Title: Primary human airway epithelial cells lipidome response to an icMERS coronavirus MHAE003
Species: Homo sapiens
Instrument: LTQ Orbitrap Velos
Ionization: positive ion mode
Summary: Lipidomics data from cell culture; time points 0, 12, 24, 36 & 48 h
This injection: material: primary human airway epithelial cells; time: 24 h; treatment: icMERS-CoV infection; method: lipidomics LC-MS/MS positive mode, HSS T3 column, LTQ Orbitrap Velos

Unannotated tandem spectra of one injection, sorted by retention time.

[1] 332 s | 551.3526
mz	533.4550	519.5221	517.5397	495.3988	493.4540	491.5537	488.4531	477.4651	475.3624	459.3968	457.4257	439.4412	423.4395	403.4443	359.3326	345.3509	343.3963	325.2744	285.3200	215.2058	213.0890	123.1631
RA	64.5	62.7	26.4	71.1	100.0	20.2	19.8	59.4	54.4	22.5	30.0	26.5	21.3	21.1	23.7	26.7	23.6	22.2	23.5	24.5	20.6	26.9

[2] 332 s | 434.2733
mz	417.3560	416.4560	402.4616	399.4262	390.4421	389.4761	371.3788	360.7664	359.3502	357.4316	355.4196	341.3915	334.1525	323.2577	293.3357	196.1489	188.0674	181.2180	179.2086	137.1237	109.0950	99.0207
RA	19.7	91.2	16.1	41.2	14.4	100.0	71.3	13.6	9.1	13.2	9.6	11.2	12.7	10.3	10.8	11.0	11.0	9.7	9.0	14.6	8.4	14.4

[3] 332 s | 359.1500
mz	342.3305	341.3435	314.3632	267.2424	252.0113	251.2173	249.2539	231.2468	219.2729	201.1535	145.1715	127.1007	109.1146	105.0905	97.1324	91.0847	81.0829
RA	5.0	40.6	3.3	48.3	6.2	100.0	31.3	7.0	6.1	3.9	15.2	25.2	3.3	4.9	11.0	17.5	3.1

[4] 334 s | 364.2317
mz	347.3590	346.3647	329.3885	319.3718	318.3795	317.3337	301.2707	291.1802	283.3119	264.2977	253.3006	245.1293	226.9955	225.2552	215.2716	185.1104	171.1230	155.1881	143.0464	137.0475	131.1253	113.1135
RA	30.0	100.0	17.0	42.0	15.6	7.8	36.3	6.5	23.5	7.4	6.4	6.9	32.2	8.5	6.9	8.3	16.5	11.0	13.6	10.9	10.4	58.7

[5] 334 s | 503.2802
mz	503.2781	443.2975	429.2458	371.2090	369.2245	355.2085	313.1979	313.1624	311.1827	297.1671	255.1565	255.1199	253.1409	239.1253	197.1142	195.0988	181.0834	179.1039	140.0809	139.0729	137.0571	123.0414
RA	100.0	25.0	36.9	23.1	15.8	8.2	6.8	8.5	56.4	16.2	5.9	11.5	53.1	21.2	11.7	42.7	21.7	7.5	7.0	6.8	9.2	6.4

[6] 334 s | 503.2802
mz	485.4961	473.4510	471.4763	444.5164	443.4761	430.5034	429.4664	428.7603	371.3869	369.4017	327.3457	325.3827	311.3355	295.3195	255.2680	254.1299	253.2412	239.1909	235.2563	197.2137	195.1996	137.1266
RA	13.4	5.9	6.8	4.0	60.9	5.6	100.0	6.1	50.0	35.4	4.0	8.1	68.6	7.2	16.4	6.1	57.2	16.3	7.5	8.7	41.7	6.4

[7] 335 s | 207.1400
mz	189.1801	165.1552	163.1123	161.1813	151.1503	149.1873	137.1639	121.1647	113.0880	111.1132	109.0945
RA	100.0	35.9	7.0	34.4	9.0	24.0	5.0	5.8	22.8	4.5	4.0

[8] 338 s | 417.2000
mz	400.3672	399.3355	385.4061	382.4116	381.4308	372.2607	371.2827	370.3010	359.3562	357.0866	354.3526	343.3086	335.4071	329.2808	311.3728	297.2946	281.2657	265.2720	255.2745	253.2162	213.2034	179.1455
RA	28.8	100.0	17.0	14.4	14.6	45.2	40.3	18.9	11.2	9.6	26.7	13.8	10.3	40.3	11.1	11.2	8.1	20.8	20.6	7.5	7.9	9.2

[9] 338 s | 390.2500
mz	373.3295	372.4270	359.3620	355.2899	330.4040	328.2148	327.2845	293.3359	277.3252	233.2858	209.2161	195.2321	181.2130	179.1274	157.0966	153.2020	123.1140	115.1545	113.1044	111.1417	109.1366	97.0353
RA	41.6	74.1	9.3	11.3	9.7	5.2	100.0	30.1	7.9	3.6	13.6	4.3	4.3	3.7	4.4	7.2	15.4	5.0	8.6	5.4	4.5	6.5

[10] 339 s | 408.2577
mz	391.3124	390.3972	389.4259	373.3406	363.3440	350.3711	349.3338	345.2347	334.3963	329.3889	327.3341	320.3511	311.3003	293.2996	278.3133	271.2615	255.3115	157.1595	113.1448	111.1443	99.1357	97.0667
RA	27.8	100.0	21.5	9.7	42.1	12.3	7.3	70.6	20.7	10.7	9.6	11.6	12.6	11.8	8.9	7.2	7.5	19.7	16.1	8.5	10.9	16.2

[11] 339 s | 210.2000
mz	208.1046	183.1620	182.1948	178.1617	172.1620	154.1520	149.0488	140.1341	133.8737	127.9452	97.1025	72.0322
RA	15.9	58.8	100.0	74.6	19.3	57.9	17.2	7.1	17.5	23.0	11.4	10.5

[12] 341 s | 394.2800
mz	377.3777	376.3948	358.3762	349.3381	348.2974	331.3803	313.3554	297.2926	292.3022	157.1612	143.1879	141.1421	139.1308	137.1321	125.1382	123.1368	121.1205	115.0772	111.1294	102.1367	99.1124	97.1129
RA	49.7	100.0	8.9	25.0	8.8	30.6	5.6	21.0	15.1	11.7	10.6	11.6	7.8	8.4	11.6	16.6	8.8	5.3	5.3	7.1	19.7	9.6

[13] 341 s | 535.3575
mz	403.1990	329.1895	329.1581	311.1828	309.2026	271.1512	269.1734	269.1354	255.1572	255.1201	253.1400	233.1511	215.1267	211.1321	197.1144	195.0988	181.1227	181.0835	139.0722	137.0570	123.0805	123.0418
RA	21.7	36.8	62.8	28.5	97.0	25.8	20.4	41.9	27.4	100.0	35.9	20.1	19.2	39.0	27.0	82.4	25.5	59.9	26.3	29.4	47.5	37.2

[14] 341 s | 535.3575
mz	517.5112	503.4670	477.4179	461.3908	459.3681	441.3429	423.2696	403.3568	389.3794	343.2947	329.3863	327.3196	313.2995	309.2515	269.2613	255.2059	253.2984	251.1747	229.2131	215.1642	213.2253	211.2303
RA	67.2	64.1	36.8	68.8	100.0	48.2	43.2	35.7	28.2	29.9	55.0	30.3	27.6	32.1	48.8	36.2	26.8	54.4	49.9	47.9	30.0	51.6

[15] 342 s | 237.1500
mz	220.0747	219.2133	209.2220	201.2440	195.1743	181.2090	180.1449	179.1703	163.0952	161.1557	153.1029	139.1436	137.1389	123.1424	121.1337
RA	8.7	100.0	5.6	7.8	28.6	8.5	3.5	42.5	7.9	7.1	3.1	5.1	5.0	12.4	4.9

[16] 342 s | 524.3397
mz	507.1654	506.3841	492.3892	489.4897	479.5111	466.5082	465.4102	464.5190	461.4610	448.4444	443.2951	427.4151	425.3924	409.4306	396.4042	393.4027	369.3518	215.1791	179.1178	141.1713	137.1301	123.1031
RA	67.9	100.0	14.1	13.2	23.6	11.7	10.3	17.4	63.3	15.5	33.6	13.4	12.0	19.7	10.8	9.5	9.5	9.9	11.0	10.8	16.5	23.4

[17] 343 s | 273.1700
mz	257.0706	256.2932	255.2891	245.2343	231.2664	215.2622	201.2579	183.2310	171.9955	171.1608	159.1594
RA	7.8	100.0	67.1	10.7	6.9	16.7	3.3	5.9	9.1	56.2	3.4

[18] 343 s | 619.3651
mz	601.4897	587.5778	559.5239	545.4580	499.4810	487.4205	485.4214	481.4763	441.4809	429.4386	427.3989	413.3210	371.3981	369.3329	355.3098	313.2758	311.2853	297.2318	295.3079	255.2391	253.2198	195.1346
RA	12.5	7.7	33.5	100.0	51.3	42.3	54.4	14.6	9.4	7.5	82.4	12.0	9.2	79.7	18.9	11.1	50.2	15.4	8.8	15.0	19.5	8.1

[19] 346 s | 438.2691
mz	423.4114	421.3331	420.4233	406.4298	403.3378	402.2962	393.3472	387.3101	380.2035	378.3894	375.3664	364.4355	361.3517	357.2893	350.1379	341.3050	325.3458	181.0389	138.1839	123.0859	113.1067	97.1317
RA	8.2	25.6	100.0	14.1	20.0	9.0	26.6	10.4	19.5	9.5	13.4	5.7	6.2	6.7	6.9	7.4	11.1	7.0	5.6	6.4	6.7	6.2

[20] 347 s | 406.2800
mz	389.3215	388.3327	374.2895	371.3272	361.2615	360.3259	348.4088	343.3316	332.3105	330.3267	325.3511	309.2791	304.3295	292.3460	155.0988	139.0367	125.0712	123.1364	113.1433	111.1144	99.0472	97.0966
RA	35.2	100.0	11.9	8.7	82.7	18.0	9.7	72.6	22.8	9.1	12.3	13.7	44.2	8.8	14.4	7.8	10.1	13.3	9.8	9.5	15.4	9.3

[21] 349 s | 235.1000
mz	235.0966	217.1585	217.1229	217.0856	207.1013	193.1584	193.1222	191.1066	189.1274	189.0909	179.0700	177.1272	175.1117	161.1324	161.0959	161.0594	151.0752	149.0596	137.0958	135.0804	121.0647	113.0597
RA	21.7	11.8	11.9	100.0	5.4	12.8	5.5	5.9	12.9	16.6	9.1	14.3	10.5	5.6	5.8	5.5	6.1	8.6	5.7	5.8	7.4	6.0

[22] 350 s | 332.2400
mz	315.2698	314.3152	297.2884	296.3282	288.2287	287.2860	275.9174	272.1400	269.2449	259.0533	258.2614	255.1740	251.2733	227.2361	179.1526	169.1798	151.1401	139.1364	127.0845	125.1491	113.0818	101.1134
RA	26.2	47.2	8.3	4.0	4.4	38.8	6.2	6.8	24.6	5.6	31.8	5.2	4.7	4.9	4.4	100.0	32.4	4.3	8.0	4.1	29.0	4.4

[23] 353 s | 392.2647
mz	375.2887	374.4036	364.3940	357.3888	347.4096	346.6801	341.3958	329.3026	320.3694	295.3596	293.3394	292.3358	280.3238	279.2690	195.2462	157.1211	151.1242	123.0648	113.1058	111.1328	99.0989	97.1262
RA	24.7	64.3	7.5	8.0	24.2	6.5	6.3	100.0	3.8	13.5	17.3	36.2	6.3	4.8	5.0	12.0	5.2	13.3	14.5	6.7	12.8	12.7

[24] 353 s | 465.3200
mz	402.2379	292.2013	282.7560	193.1199	174.1486	156.1381	146.1176	140.1434	128.1067	113.0595	98.0965	97.0652
RA	14.9	9.6	3.2	4.3	56.2	100.0	9.2	13.3	15.0	3.1	3.5	3.0

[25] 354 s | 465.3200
mz	456.7105	448.3739	447.4205	433.4536	430.4277	420.4076	409.3021	407.4342	405.3181	402.3601	389.4178	371.3375	368.4193	363.3310	293.3165	292.2827	156.1483
RA	3.2	7.2	100.0	5.9	3.8	14.1	4.5	14.0	9.8	23.5	5.3	7.4	5.1	4.0	6.1	35.1	13.2

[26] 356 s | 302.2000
mz	275.1751	246.1232	157.0861	140.1066	127.0756	115.0756	113.0599	99.0441	97.0649	95.0858
RA	100.0	23.8	8.6	3.0	4.5	5.0	7.3	20.1	12.6	3.1

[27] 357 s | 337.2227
mz	293.2049	292.2019	254.1132	226.1295
RA	100.0	14.0	11.4	11.1

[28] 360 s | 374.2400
mz	357.2758	356.3645	355.4414	342.3649	339.3944	329.3493	318.3784	314.3145	311.3266	310.6739	300.3436	295.3326	293.2608	292.2841	291.3261	290.3068	269.3071	253.2382	211.2301	169.1695	123.1069	109.1353
RA	60.2	60.1	7.0	6.6	17.8	51.7	7.1	7.2	100.0	10.8	13.5	7.2	8.2	6.2	43.9	8.8	7.7	8.2	7.0	6.7	15.8	6.2

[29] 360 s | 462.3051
mz	446.3476	445.4376	444.3082	431.2059	428.4460	418.4001	405.2710	403.3985	400.3721	399.4304	387.3718	376.4024	369.3732	331.3930	305.3344	273.2860	212.9716	195.2157	181.1465	172.1745	171.2013	155.0607
RA	53.2	100.0	27.5	22.4	8.9	44.3	83.8	24.6	38.9	19.4	40.3	43.9	33.6	9.9	8.4	8.5	9.7	9.4	9.1	25.1	50.1	9.8

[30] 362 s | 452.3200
mz	443.8814	437.4613	435.4083	434.4306	420.3534	417.3189	407.3574	405.4653	396.4693	394.4017	392.4178	389.3759	373.4460	293.3274	292.3220	181.2047	157.0105	141.1856	139.1502	137.1637	125.1553	121.0989
RA	5.9	7.4	26.9	100.0	9.6	5.1	28.5	7.4	7.0	44.1	13.7	32.9	5.1	13.1	9.9	7.1	6.4	8.4	6.5	5.5	7.0	7.3

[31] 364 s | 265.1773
mz	248.3021	247.2397	234.2242	229.2676	221.2629	219.2630	209.2207	205.2391	195.1941	191.1862	153.1924	151.1123	149.0605	127.1348	119.0981
RA	10.9	100.0	7.8	9.9	4.4	18.5	6.7	10.3	18.1	8.7	4.7	4.0	8.6	4.6	5.6

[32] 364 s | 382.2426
mz	365.3334	364.3692	350.3077	347.2993	338.2751	337.2879	336.3152	322.3622	319.3604	313.3712	305.3697	281.2108	155.2024
RA	11.9	43.1	11.9	4.1	4.8	100.0	17.7	3.2	5.1	4.2	3.0	3.7	6.1

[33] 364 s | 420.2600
mz	375.2471	374.2437	235.0973	140.1438	123.0806	113.0598	101.1154	100.1121	97.0647
RA	100.0	14.7	3.4	3.8	3.2	5.3	5.2	15.2	5.1

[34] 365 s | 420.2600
mz	403.4250	402.4052	385.3888	376.4257	375.4094	374.3987	362.3390	357.4026	341.4012	321.3765	123.1515
RA	9.3	22.5	4.7	3.5	100.0	23.7	5.4	7.0	4.6	3.1	3.2

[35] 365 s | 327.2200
mz	310.3108	309.3041	299.3467	295.2530	291.3438	282.3192	271.2813	269.2776	267.2537	259.1986	253.2257	251.2631	239.2652	235.1932	227.2089	211.0463	209.2267	201.2263	177.1741	171.2073	137.1230	123.1185
RA	10.4	96.6	6.5	100.0	17.0	16.3	7.1	9.0	37.2	18.4	37.6	14.6	10.6	12.3	6.7	12.1	7.6	6.5	18.1	11.4	9.2	11.9

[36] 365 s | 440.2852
mz	424.4602	423.4040	422.3508	408.4137	405.4706	395.3751	394.4055	384.3891	382.3891	380.3895	377.3575	363.3088	352.4230	338.2818	312.2335	305.3443	236.7736	198.9486	181.2057	125.1145	123.0722	101.1306
RA	6.0	56.4	100.0	18.4	9.6	39.2	9.2	6.2	8.3	15.9	19.6	4.8	8.4	7.2	5.2	13.3	4.7	4.7	4.4	4.7	13.2	5.2

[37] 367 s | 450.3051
mz	433.3723	432.3063	415.4216	405.2696	403.4488	399.4044	397.3960	390.3976	387.3990	386.3285	376.3315	374.4260	369.3163	363.3616	353.3349	329.3178	181.1981	141.1595	139.0849	123.0692	99.1099	97.0799
RA	29.3	100.0	9.7	65.3	8.7	10.6	10.3	11.1	94.2	13.7	8.4	11.2	39.3	12.0	20.1	9.5	12.7	8.0	14.4	37.5	11.4	10.0

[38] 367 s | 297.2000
mz	280.3227	279.2409	278.3169	265.2521	261.2312	253.2152	251.2517	240.1839	239.2798	237.2372	233.2456	223.2003	219.2425	209.2495	197.1324	196.1633	195.2415	180.1447	169.1559	151.1490	123.1429	102.0913
RA	4.5	83.6	4.6	42.2	8.7	24.0	8.1	3.7	11.2	20.4	3.1	10.1	12.9	3.5	4.1	100.0	12.1	4.1	5.6	4.9	4.1	8.9

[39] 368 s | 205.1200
mz	177.8718	177.1779	171.1640	164.0164	162.0376	161.1961	149.1799	147.8213	147.1452	145.1410	131.1490	99.1217	97.1125
RA	3.7	100.0	3.2	8.6	4.9	33.4	70.4	14.4	82.6	8.1	4.1	3.8	6.5

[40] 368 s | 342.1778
mz	325.2671	323.8069	297.3252	286.2895	279.2742	265.1240	257.3254	243.2279	236.2532	221.2572	220.2630	213.1929	141.1310
RA	100.0	6.4	36.1	3.0	8.5	4.1	3.3	3.1	6.1	3.2	4.0	19.5	3.4

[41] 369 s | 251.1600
mz	234.0117	233.2157	223.1746	219.2202	215.2043	209.1398	205.1968	195.2376	194.2457	193.2228	191.2385	187.2104	179.1666	175.1702	173.1922	151.1305	140.1199	129.1161	123.1114
RA	8.4	100.0	8.4	4.4	16.4	13.0	9.7	8.1	3.8	12.2	18.0	7.4	4.2	7.5	4.2	4.7	8.5	7.8	31.9

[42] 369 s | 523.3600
mz	506.4238	505.3618	491.3653	482.8948	481.8205	478.4191	465.3886	463.3075	449.4562	447.3749	429.3927	411.4045	395.4126	394.6865	351.3684	350.7503	328.8010	306.7197	293.2892	215.2353	181.1291	123.0483
RA	20.6	100.0	27.6	88.7	12.5	14.2	81.5	29.1	11.0	66.9	27.9	46.2	24.3	12.0	13.0	19.5	19.2	26.7	11.8	13.9	19.0	22.9

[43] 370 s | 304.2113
mz	288.0450	287.2815	286.2430	277.2993	268.2747	262.3155	259.1654	241.1590	234.2396	233.2538	230.2661	215.2315	211.1821	181.2189	169.1336	167.1864	157.1076	149.1550	141.1836	127.1422	124.9596	95.0743
RA	10.6	47.9	100.0	6.8	9.2	13.9	21.0	12.2	48.7	18.9	7.1	12.9	77.9	7.7	8.8	6.8	6.8	8.0	7.2	26.3	19.1	8.2

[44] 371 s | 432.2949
mz	415.3981	414.4488	400.4877	398.1652	397.3492	387.3635	372.4040	369.4316	368.3882	355.3178	351.3555	344.3142	341.4095	329.3102	327.4006	323.0390	321.1490	292.3426	239.2698	169.1516	167.1550	123.0950
RA	97.9	91.1	11.0	6.8	27.6	70.5	11.1	100.0	5.6	8.2	24.5	7.3	8.6	10.3	6.6	9.2	8.8	11.0	7.2	11.1	7.4	21.2

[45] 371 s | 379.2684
mz	362.2341	335.2155	334.2122	310.2058	309.2031	278.1805	277.1773	266.1800	265.1773
RA	3.2	100.0	14.1	19.8	7.7	6.6	4.2	4.6	3.2

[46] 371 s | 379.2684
mz	336.0121	335.3697	334.4048	310.3560	309.3288
RA	12.0	100.0	18.0	3.2	3.6

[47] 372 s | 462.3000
mz	445.2893	444.3638	430.4662	427.4528	426.7241	417.3260	404.3742	399.2729	388.4567	386.3950	381.4145	365.3040	341.2796	332.3518	267.2555	213.2624	171.1746	155.1465	143.1668	137.1152	123.1574	113.1410
RA	100.0	79.0	7.7	16.4	7.3	34.6	11.6	87.6	10.8	16.9	21.4	25.3	8.1	8.3	10.9	7.8	11.1	9.5	7.1	11.5	12.4	8.0

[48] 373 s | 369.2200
mz	354.4339	352.3066	351.3420	341.2890	337.2951	333.3605	324.3958	323.3795	311.3505	309.3586	296.2512	295.2365	281.2767	256.2807	253.2587	237.1480	235.1927	215.2001	197.1919	177.1280	169.2110	123.1209
RA	22.3	23.1	100.0	16.1	49.3	9.7	12.0	11.7	24.9	25.3	9.1	27.2	8.5	14.9	12.1	21.4	12.5	10.9	8.8	9.1	11.7	12.0

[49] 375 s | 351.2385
mz	335.3256	334.3641	307.2614	255.2708
RA	100.0	25.0	5.0	3.9

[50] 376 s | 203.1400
mz	186.0454	185.1743	170.2188	162.1418	156.0603	155.1717	147.1282	133.1239	113.1410	112.1496
RA	6.0	34.4	20.9	3.9	11.1	100.0	9.6	10.9	10.2	15.6

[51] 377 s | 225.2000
mz	208.1842	207.2146	206.1576	197.2387	189.2262	183.1813	179.1957	167.1627	161.1769	155.1305	153.1364	151.1755	149.1359	147.1463	121.1227	113.1029	99.1285
RA	38.0	100.0	4.0	6.3	27.6	3.9	11.0	7.8	3.7	94.0	3.2	5.5	21.7	3.6	3.4	4.6	3.4

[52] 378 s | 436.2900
mz	419.3965	418.4069	404.3304	401.3676	395.6932	392.3606	391.3796	385.4161	378.3559	376.4245	373.3185	372.3339	363.4420	355.3515	339.2533	337.3482	335.3352	324.4015	320.3858	292.2712	149.1499	99.1334
RA	25.2	100.0	7.6	6.9	5.5	4.9	75.1	3.4	18.5	7.9	51.6	11.0	6.5	5.0	3.5	3.3	4.6	4.5	4.1	13.5	3.4	4.0

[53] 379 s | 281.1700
mz	264.1844	263.3022	249.2489	245.2851	235.2672	123.1011
RA	8.3	100.0	4.9	9.7	18.2	3.7

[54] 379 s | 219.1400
mz	201.1687	191.0808	177.1703	175.2097	173.2183	163.1142	161.1277	159.1733	149.1412
RA	100.0	11.4	10.7	5.4	4.2	4.7	11.0	6.8	5.5

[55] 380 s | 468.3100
mz	451.4814	450.4589	449.4769	436.5125	433.5166	432.5034	423.5013	422.4819	420.7043	410.4482	409.4286	408.4255	407.4085	405.4885	404.4750	394.4491	387.4710	371.3719	337.4056	125.1633	123.1644	115.1303
RA	25.3	100.0	19.1	16.4	10.0	7.5	20.7	11.9	6.3	11.6	11.4	15.4	6.8	23.2	7.0	16.1	10.4	19.2	14.2	11.3	20.0	6.6

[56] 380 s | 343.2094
mz	327.3918	323.1303	312.1066	310.3568	300.3042	299.3235	281.2786	271.8524	267.3264	263.3311	260.2784	253.1896	243.0916	227.2352	223.2407	203.1654	181.1559	171.1106	169.2076	141.1124	125.0922	102.1050
RA	94.7	8.6	12.5	6.6	7.4	86.9	100.0	10.6	5.1	36.3	7.2	6.7	6.8	5.2	17.4	6.6	7.9	5.4	7.1	7.7	11.4	11.4

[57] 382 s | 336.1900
mz	318.9862	318.3418
RA	14.5	100.0

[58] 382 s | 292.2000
mz	275.2491	274.2950	273.3297	264.2953	255.2996	247.2920	236.2083	234.2195	232.2686	221.2572	209.1682	208.2314	204.2320	194.1853	191.0132	179.2097	177.1331	164.1995	149.0369	124.1587	109.0928
RA	27.4	100.0	6.1	6.3	3.9	10.8	4.9	10.8	6.7	9.2	43.7	3.2	4.4	4.7	6.2	3.1	5.8	6.2	6.2	3.2	3.3

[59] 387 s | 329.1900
mz	312.3568	311.2826	301.2332	299.2536	297.1796	294.1699	293.3664	284.3326	283.2956	273.3181	271.3296	270.2737	269.2532	256.1552	255.2046	253.2434	251.1229	245.1004	227.2819	213.2636	181.1967	123.1193
RA	24.7	100.0	9.4	6.1	39.0	7.5	20.0	87.4	35.2	8.2	17.0	7.2	26.0	9.6	33.8	15.4	16.0	11.0	6.7	15.1	11.0	9.4

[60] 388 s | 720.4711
mz	639.5494	638.6953	621.5632	551.5311	533.3802	463.3534	375.2934	331.2902	199.1704
RA	100.0	5.2	8.6	6.2	3.9	3.4	4.8	10.0	18.3

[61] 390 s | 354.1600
mz	339.2605	337.2510	336.2835	335.3206	322.3679	319.3066	309.2993	308.3697	296.3180	294.2688	291.3570	278.3151	270.0999	258.3114	256.3112	242.1744	241.2682	222.1843	175.1505	137.1303	121.1564
RA	3.5	14.5	100.0	10.2	3.7	3.8	10.1	4.6	11.9	3.9	7.7	3.6	4.5	7.9	5.7	7.4	21.1	11.1	3.7	8.0	6.2

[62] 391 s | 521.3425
mz	512.8306	503.4871	489.4606	476.4614	463.3323	461.4671	458.5175	457.7234	445.3531	435.6817	427.3758	411.4486	409.4444	408.4490	339.3471	313.2686	295.3394	292.3446	215.0960	197.2160	157.1181	123.1090
RA	5.9	72.8	20.9	11.4	77.9	14.5	15.4	5.8	100.0	6.1	27.9	9.4	34.8	13.6	13.4	6.3	7.6	7.1	57.1	6.8	8.6	10.0

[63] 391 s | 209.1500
mz	191.9163	191.1977	177.2013	153.1923	151.1287	139.1082	109.1504
RA	10.6	100.0	3.6	3.5	9.8	3.2	3.1
